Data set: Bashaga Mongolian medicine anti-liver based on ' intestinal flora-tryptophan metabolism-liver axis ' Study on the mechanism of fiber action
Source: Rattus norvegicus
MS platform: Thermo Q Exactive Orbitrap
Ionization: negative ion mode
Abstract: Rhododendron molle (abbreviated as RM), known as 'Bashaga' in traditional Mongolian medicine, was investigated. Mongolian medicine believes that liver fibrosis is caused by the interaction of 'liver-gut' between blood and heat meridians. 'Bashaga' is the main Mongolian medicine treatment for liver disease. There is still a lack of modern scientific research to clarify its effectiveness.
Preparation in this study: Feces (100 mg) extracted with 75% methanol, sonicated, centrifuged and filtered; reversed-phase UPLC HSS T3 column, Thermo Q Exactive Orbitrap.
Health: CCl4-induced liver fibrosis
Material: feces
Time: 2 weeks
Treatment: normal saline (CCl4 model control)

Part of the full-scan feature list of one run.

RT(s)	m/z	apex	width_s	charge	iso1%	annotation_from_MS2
70	264.9344	2.8e6	9	-	-
70	248.9603	2.2e6	9	-	-
70	128.9584	2.2e6	9	-	-
72	129.9747	1.5e6	9	-	-
74	102.9556	4.3e5	6	-	-
76	132.0291	1.3e6	10	-	-
76	214.0481	7.3e5	10	-	-
76	108.9007	5.9e5	6	-	-
76	204.0039	5.4e5	8	-	-
76	168.0269	4.6e5	6	-	-
76	260.0347	4.0e5	10	-	-
78	128.0342	1.3e6	10	-	-
78	317.1465	4.6e5	13	-	-
78	257.8191	4.1e5	12	-	-
78	255.8220	3.9e5	12	-	-
80	197.8073	2.8e7	8	1	2
80	195.8103	2.3e7	8	-	-
80	215.0323	1.7e7	10	1	7
80	146.0448	1.0e7	10	1	6
80	193.0347	5.8e6	8	1	6
80	245.0431	4.1e6	8	-	-
80	134.8935	3.7e6	10	-	-
80	162.8381	3.7e6	10	1	3
80	201.8014	2.9e6	8	-	-
80	155.0009	1.9e6	8	-	-
80	278.9813	1.9e6	8	-	-
80	174.0875	1.9e6	8	-	-
80	131.0815	1.9e6	8	-	-
80	195.0504	1.7e6	10	1	6
80	303.9210	1.5e6	12	-	-
80	226.0387	1.4e6	10	-	-
80	193.8149	1.3e6	8	-	-
80	225.0070	1.3e6	19	-	-
80	136.8905	1.2e6	8	-	-
80	243.0178	1.1e6	10	-	-
80	424.0314	9.8e5	6	-	-
80	324.0936	9.5e5	8	-	-
80	247.0402	9.1e5	8	-	-
80	213.0069	9.0e5	10	-	-
80	205.8391	7.6e5	10	-	-
80	182.9961	7.5e5	8	-	-
80	259.0128	7.2e5	10	-	-
80	207.8361	6.0e5	10	-	-
80	235.9416	5.6e5	8	-	-
80	168.9803	5.4e5	8	-	-
80	209.0661	5.4e5	8	-	-
80	306.9990	5.0e5	10	-	-
80	135.8937	4.8e5	10	-	-
80	150.9696	4.6e5	12	-	-
80	225.0611	4.6e5	12	-	-
80	217.0477	4.5e5	8	-	-
80	267.9443	4.4e5	12	-	-
80	275.0540	4.3e5	8	-	-
80	222.9914	4.3e5	15	-	-
80	125.8720	3.9e5	12	-	-
82	256.0592	3.5e6	8	1	8
82	347.0750	1.5e6	8	-	-
82	175.0239	1.1e6	17	-	-
82	241.0021	7.5e5	17	1	10
82	211.0007	5.9e5	8	-	-
82	138.9696	5.7e5	8	-	-
82	152.9853	5.4e5	8	-	-
85	273.9105	1.7e6	8	-	-
85	101.0231	1.1e6	10	-	-
85	275.9073	1.1e6	8	-	-
85	227.0227	1.0e6	15	-	-
85	113.0232	8.7e5	17	-	-
85	149.0445	7.2e5	15	-	-
85	131.0338	5.3e5	17	-	-
85	237.9335	4.0e5	10	-	-
87	377.0856	2.5e7	8	1	14
87	161.0446	8.1e6	13	1	6
87	116.9274	6.7e6	125	-	-
87	179.0553	3.9e6	15	1	8
87	185.0213	2.2e6	10	1	5
87	683.2246	2.2e6	6	1	21
87	308.0987	1.8e6	10	1	12
87	527.1383	1.8e6	6	-	-
87	439.0757	1.7e6	8	1	16
87	459.0450	1.6e6	10	1	20
87	484.0160	1.5e6	10	1	21
87	736.1365	1.3e6	6	1	29
87	431.1043	1.3e6	10	1	19
87	139.0059	1.1e6	8	-	-
87	488.1624	1.0e6	6	-	-
87	197.0118	9.5e5	10	-	-
87	119.0338	9.5e5	17	-	-
87	441.0339	9.3e5	13	1	18
87	498.1152	9.1e5	8	-	-
87	263.0773	7.5e5	11	1	14
87	209.0119	7.4e5	10	-	-
87	481.1233	7.3e5	6	-	-
87	143.0339	7.2e5	13	-	-
87	465.9737	7.1e5	8	-	-
87	437.0970	7.0e5	8	-	-
87	117.9274	7.0e5	30	-	-
87	517.1411	4.3e5	10	-	-
87	173.0559	3.9e5	8	-	-
89	404.1046	1.2e7	15	1	13
89	341.1089	9.0e6	13	1	14
89	387.1146	6.5e6	13	1	13
89	221.0662	3.1e6	13	1	10
89	539.1387	1.8e6	13	-	-
89	447.1357	1.4e6	6	-	-
89	152.0013	1.0e6	8	-	-
89	417.1251	1.0e6	11	-	-
89	281.0878	8.6e5	13	1	12
89	519.1571	7.7e5	8	1	24
89	541.1353	5.8e5	13	-	-
89	177.0396	4.7e5	13	-	-
89	207.0504	4.0e5	11	-	-
91	549.1675	5.6e6	11	1	22
91	503.1620	3.4e6	11	-	-
91	283.0783	1.3e6	13	1	8
91	665.2147	1.2e6	11	-	-
91	115.9195	8.5e5	19	1	4
91	217.0825	7.2e5	13	1	8
91	235.0456	7.2e5	15	-	-
91	194.9962	6.2e5	8	-	-
91	203.0667	5.8e5	11	-	-
91	357.1040	5.1e5	13	1	20
91	383.1196	5.0e5	13	-	-
91	311.0985	4.4e5	13	-	-
91	440.0258	4.1e5	17	-	-
93	374.0941	5.1e5	13	-	-
93	139.0502	4.8e5	9	-	-
97	214.8795	4.4e5	13	-	-
99	197.8073	1.6e6	34	-	-
99	195.8103	1.2e6	34	-	-
99	199.8044	7.2e5	34	-	-
99	241.8988	5.7e5	32	-	-
106	243.8992	2.7e6	32	1	1
110	133.0132	6.5e5	21	1	5
112	146.9376	5.4e5	59	-	-
116	222.8295	8.8e5	34	-	-
116	115.9195	8.4e5	17	-	-
116	117.9275	6.3e5	36	-	-
118	224.8266	8.3e5	34	-	-
118	249.8488	6.4e5	30	-	-
127	134.0462	1.2e6	11	1	5
127	206.9964	1.0e6	11	1	6
127	145.0133	9.2e5	11	1	5
127	224.0231	5.5e5	8	1	8
127	139.0503	3.9e5	8	-	-
129	243.9680	9.6e5	9	-	-
129	399.1146	5.8e5	13	1	16
129	243.0622	5.2e5	9	-	-
131	111.0188	1.3e6	9	1	5
131	171.9462	4.1e5	9	-	-
135	122.0236	7.7e5	11	1	8
140	243.8993	2.8e6	15	-	-
142	245.8947	1.1e6	15	-	-
142	117.9275	7.5e5	61	-	-
142	249.8488	7.4e5	11	-	-
142	235.9259	6.3e5	21	-	-
142	207.9307	5.8e5	55	-	-
142	251.8459	4.5e5	11	-	-
146	355.1249	1.1e6	13	1	13
146	167.0202	5.0e5	8	-	-
146	401.1304	4.7e5	8	-	-
146	257.9712	4.3e5	8	-	-
146	147.0289	4.2e5	13	-	-
148	135.0302	8.2e6	8	1	5
148	158.0450	1.8e6	8	-	-
148	290.0884	1.6e6	11	1	12
148	115.9195	1.5e6	36	-	-
148	257.1143	9.1e5	15	1	11
148	191.0013	9.0e5	8	-	-
148	457.1203	7.6e5	13	1	19
148	128.0342	7.6e5	11	-	-
148	133.0496	4.8e5	8	-	-
150	151.0252	9.7e6	8	-	-
150	250.9514	7.1e5	8	-	-
150	269.1257	6.8e5	8	-	-
150	160.0606	4.7e5	10	-	-
150	619.1726	4.3e5	13	1	27
150	243.0622	3.9e5	10	-	-
152	206.9964	4.3e6	10	1	7
152	188.0558	1.7e6	10	1	9
152	264.0185	7.8e5	13	-	-
152	198.0402	5.7e5	8	-	-
154	182.0452	1.1e7	11	1	9
154	275.0234	7.4e6	8	1	9
154	117.0182	4.4e6	11	1	4
154	138.0550	3.3e6	8	1	6
154	292.1040	1.4e6	10	1	10
154	142.0500	1.2e6	8	-	-
154	251.0786	9.9e5	11	-	-	C10H11N4O4-
154	392.0294	6.8e5	10	1	19
154	216.9441	6.1e5	8	-	-
154	379.1071	5.6e5	8	-	-
154	245.1142	4.3e5	17	-	-
156	305.0339	1.8e6	8	-	-
156	181.0360	8.7e5	8	-	-
159	241.0829	6.6e5	11	-	-
161	165.0410	9.5e5	8	-	-
161	202.0716	6.3e5	19	1	8
161	377.0916	5.7e5	15	-	-
163	131.0340	3.0e6	11	1	6
163	147.0654	1.0e6	11	-	-
163	274.0936	7.0e5	9	1	12
165	218.1031	4.2e6	9	1	9
165	222.0405	1.2e6	9	-	-
165	183.0293	1.1e6	9	-	-
165	226.0355	9.4e5	17	1	9
165	232.0284	5.1e5	11	-	-
165	318.0288	4.8e5	9	-	-
167	253.1195	7.2e5	11	1	12
169	198.0403	1.0e6	9	-	-
169	156.0658	4.1e5	15	-	-
171	206.0455	5.1e6	9	1	10
171	160.0396	1.4e6	9	-	-
171	162.0553	6.8e5	9	-	-
171	259.1301	4.6e5	9	-	-
174	184.0609	1.4e6	9	-	-
176	145.0490	4.5e5	13	-	-
176	239.1037	4.2e5	11	-	-
178	241.1081	4.0e5	9	-	-
180	469.0812	1.0e6	11	-	-
180	161.0811	7.1e5	8	-	-
180	289.1659	5.3e5	19	1	19
180	183.0292	5.2e5	8	-	-
180	181.0499	4.0e5	15	-	-
182	144.0445	4.2e6	8	-	-
182	307.0859	1.4e6	11	1	15
182	291.1274	7.5e5	8	-	-
182	426.1554	5.9e5	6	-	-
182	455.1018	4.7e5	11	-	-
182	303.1452	4.5e5	13	1	13
182	137.0597	4.3e5	6	-	-
184	206.0453	1.3e8	8	1	11
184	162.0551	3.1e7	8	1	9
184	160.0395	8.7e6	8	1	9
184	305.9711	7.9e6	8	1	13
184	188.0346	3.3e6	8	1	13
184	269.0416	2.3e6	9	1	14
184	435.0810	1.9e6	6	-	-
184	413.0991	1.1e6	6	-	-
184	117.0545	9.9e5	11	-	-
184	359.0808	8.3e5	8	1	16
184	303.0911	7.7e5	17	1	9
184	319.0857	7.5e5	8	-	-
184	271.1189	6.8e5	11	-	-
184	361.0961	6.2e5	8	-	-
184	305.1065	5.4e5	8	-	-
184	350.9684	4.9e5	8	-	-
184	161.0471	4.9e5	6	-	-
184	291.0237	4.9e5	6	-	-
184	309.1018	4.8e5	15	-	-
184	207.0432	4.6e5	6	-	-
184	296.6171	4.5e5	11	-	-
184	363.1593	4.4e5	6	-	-
184	289.1117	4.0e5	15	-	-
186	175.0604	4.2e5	9	-	-
186	305.0702	4.1e5	11	-	-
188	259.1551	2.1e6	9	1	12
188	467.0656	4.8e5	11	-	-
191	285.1709	8.7e6	8	1	14
191	379.1766	5.5e5	8	-	-
191	331.1191	4.9e5	11	-	-
193	287.1866	6.4e6	6	1	17
193	134.8936	1.9e6	43	-	-
193	514.3249	1.2e6	6	1	32
193	220.0611	8.3e5	8	-	-
193	259.1188	6.5e5	19	-	-
193	177.0549	5.3e5	6	-	-
193	437.0915	5.0e5	6	-	-
195	243.1237	2.1e7	8	1	13
195	229.1442	8.5e6	8	1	13
195	165.0184	3.5e6	10	1	10
195	627.4087	2.5e6	8	1	33
195	610.4183	1.5e6	6	1	34
195	195.0656	1.5e6	8	-	-
195	121.0283	9.8e5	10	-	-
195	343.0491	5.9e5	8	-	-
197	185.0270	7.8e6	8	1	9
197	723.5025	6.0e6	8	1	45
197	740.4927	5.7e6	11	1	41
197	144.0445	5.4e6	10	1	11
197	361.2234	2.6e6	8	1	20
197	487.2374	1.2e6	8	-	-
197	713.4739	8.8e5	11	-	-
197	795.4324	5.4e5	11	-	-
197	201.1127	4.9e5	10	-	-
197	153.8676	4.9e5	13	-	-
197	215.0920	4.1e5	15	-	-
197	197.0449	4.1e5	10	-	-
197	466.2923	3.9e5	13	1	26
199	361.1296	1.5e6	11	-	-
201	190.0502	8.7e6	8	1	10
201	146.0601	4.1e6	8	1	9
201	836.5862	3.2e6	11	1	51
201	853.5763	2.6e6	11	1	52
201	949.6701	1.5e6	9	1	55
201	966.6607	6.7e5	9	1	56
201	826.5579	4.3e5	11	1	43
201	243.8992	4.2e5	11	-	-
203	241.1080	4.2e6	11	1	13
203	209.0450	3.7e6	11	1	11
203	173.0811	2.8e6	9	-	-
203	227.1286	2.7e6	19	1	13
203	445.1142	2.1e6	9	1	23
203	257.1395	1.7e6	15	1	12
203	243.1600	1.0e6	11	1	13
203	447.1302	8.4e5	11	1	25
203	367.2127	8.1e5	11	1	19
203	369.1127	6.8e5	9	-	-
203	421.1518	4.0e5	13	1	24
205	301.1657	2.2e7	9	1	16
205	649.2879	1.8e6	9	1	36
205	283.1552	1.1e6	11	1	14
205	383.1284	9.7e5	6	-	-
205	289.1658	9.4e5	11	1	13
205	217.1077	9.0e5	17	-	-
205	299.1501	9.0e5	11	1	18
205	401.0909	8.8e5	9	-	-
205	381.1921	8.1e5	9	-	-
205	405.1198	7.8e5	9	1	21
205	385.0934	7.5e5	11	-	-
205	359.2078	7.5e5	19	1	15
205	159.0653	7.1e5	9	-	-
205	287.1501	5.6e5	23	1	15
205	417.1195	4.9e5	9	-	-
205	203.1283	4.5e5	13	-	-
205	423.1697	4.2e5	13	1	22
205	209.0813	3.9e5	11	-	-
208	387.1088	9.0e6	9	1	23
208	403.1035	6.1e6	9	1	19
208	131.0703	3.7e6	9	-	-
208	593.3346	2.0e6	9	1	41
208	275.1866	1.4e6	9	-	-
208	225.1129	1.2e6	9	1	17
208	395.1713	1.2e6	9	-	-
208	153.0184	1.2e6	9	-	-
208	271.1552	5.2e5	11	1	14
208	363.1815	4.5e5	9	-	-
208	305.1176	4.3e5	9	-	-
210	315.1240	4.1e6	9	-	-
210	385.1440	3.1e6	9	1	20
210	337.0389	2.4e6	6	1	15
210	347.2439	1.4e6	13	1	22
210	119.0490	6.1e5	9	-	-
210	351.1815	5.9e5	11	-	-
210	383.0774	5.9e5	9	-	-
210	251.0596	5.6e5	9	-	-
212	165.0548	6.6e6	9	-	-
212	129.0546	3.6e6	15	-	-
212	405.1562	1.6e6	19	1	23
212	171.0654	1.6e6	11	-	-
212	392.0987	7.6e5	11	-	-
212	193.0499	4.3e5	9	-	-
214	285.1133	1.1e7	9	1	18
214	329.1031	9.7e6	13	1	19
214	195.0656	2.3e6	11	1	9
214	273.1709	1.9e6	11	1	13
214	443.2187	1.0e6	9	1	28
214	506.2143	9.8e5	9	-	-
214	319.0679	8.6e5	9	-	-
214	241.1232	8.5e5	9	-	-
214	204.0659	8.3e5	6	-	-
214	351.0850	4.7e5	9	-	-
214	239.1286	4.0e5	13	-	-
216	389.1243	1.7e7	11	1	21
216	187.0968	1.0e7	9	1	9
216	343.2126	2.7e6	21	1	20
216	345.2283	2.0e6	24	1	19
216	347.1137	1.8e6	11	1	21
216	291.0909	1.5e6	9	-	-
216	433.1504	9.6e5	13	-	-
216	271.1916	8.9e5	11	-	-
216	357.0981	8.2e5	9	-	-
216	359.1139	6.6e5	15	1	20
216	125.0960	6.5e5	11	-	-
216	241.1443	5.5e5	15	-	-
216	223.0969	5.1e5	9	-	-
216	431.0441	4.7e5	6	-	-
216	411.1060	4.6e5	11	-	-
216	319.1220	4.4e5	15	-	-
216	425.3024	4.4e5	9	-	-
216	403.2340	4.1e5	24	-	-
218	317.1970	6.9e5	11	1	19
218	195.1019	5.1e5	6	-	-
218	360.0727	4.4e5	9	-	-
220	245.1392	1.2e6	17	1	13
220	297.0768	1.1e6	9	1	14
220	345.1345	8.3e5	13	1	24
220	419.1350	8.1e5	13	1	17
220	439.1873	5.9e5	6	-	-
220	502.1835	5.8e5	9	-	-
220	492.2954	4.7e5	13	-	-
220	601.2295	3.9e5	11	-	-
223	303.2178	1.2e6	9	1	20
223	491.2862	8.7e5	15	-	-
223	512.2688	7.7e5	9	1	28
223	389.2547	6.0e5	19	1	19
223	265.1446	5.3e5	11	-	-
223	343.1190	5.1e5	13	-	-
223	469.2805	4.7e5	19	-	-
223	447.1300	4.2e5	13	-	-
223	349.2021	4.1e5	11	-	-
